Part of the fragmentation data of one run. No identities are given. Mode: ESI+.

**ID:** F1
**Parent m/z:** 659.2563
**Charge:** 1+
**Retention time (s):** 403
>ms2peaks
(176.993,60), (195.003,139), (256.959,90)
(311.258,408), (312.263,40), (330.996,76)
(349.007,999)

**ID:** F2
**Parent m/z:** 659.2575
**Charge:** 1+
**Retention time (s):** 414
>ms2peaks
(176.992,168), (195.003,207), (256.959,166)
(269.040,107), (311.258,553), (330.996,249)
(349.006,999), (413.207,92), (505.254,165)
(659.258,292)

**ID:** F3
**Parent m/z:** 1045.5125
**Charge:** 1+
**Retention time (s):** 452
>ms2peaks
(475.154,123), (899.455,993), (900.458,159)
(1045.513,999)

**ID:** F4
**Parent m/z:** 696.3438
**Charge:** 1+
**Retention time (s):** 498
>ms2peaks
(469.118,31), (525.180,315), (526.183,44)
(581.243,999), (582.247,157), (637.306,281)
(638.310,58)

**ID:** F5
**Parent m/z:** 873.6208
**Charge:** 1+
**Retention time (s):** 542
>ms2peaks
(441.298,931), (442.302,115), (455.314,999)
(456.317,128), (496.340,43)

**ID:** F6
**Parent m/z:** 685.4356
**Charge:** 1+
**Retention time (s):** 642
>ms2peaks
(123.042,129), (137.057,35), (181.084,48)
(195.099,35), (197.078,49), (251.125,38)
(391.427,33), (545.144,37), (664.344,34)
(685.433,999)

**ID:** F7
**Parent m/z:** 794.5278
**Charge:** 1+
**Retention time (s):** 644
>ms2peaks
(181.996,999), (317.207,122), (465.236,89)
(522.294,84), (737.471,236), (738.475,46)
(794.529,868)

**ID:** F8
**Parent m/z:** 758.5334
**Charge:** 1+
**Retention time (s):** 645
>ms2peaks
(120.966,280), (164.009,374), (347.293,199)
(443.254,216), (616.537,169), (617.510,561)
(701.472,324), (715.489,999), (716.492,194)
(758.528,199)

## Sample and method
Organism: Streptomyces sp.
Acquired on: Q Exactive
Medium: ISP-2 agar
Extract: methanol
Material: culture extract
Method: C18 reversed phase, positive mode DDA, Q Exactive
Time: 14 days
Project: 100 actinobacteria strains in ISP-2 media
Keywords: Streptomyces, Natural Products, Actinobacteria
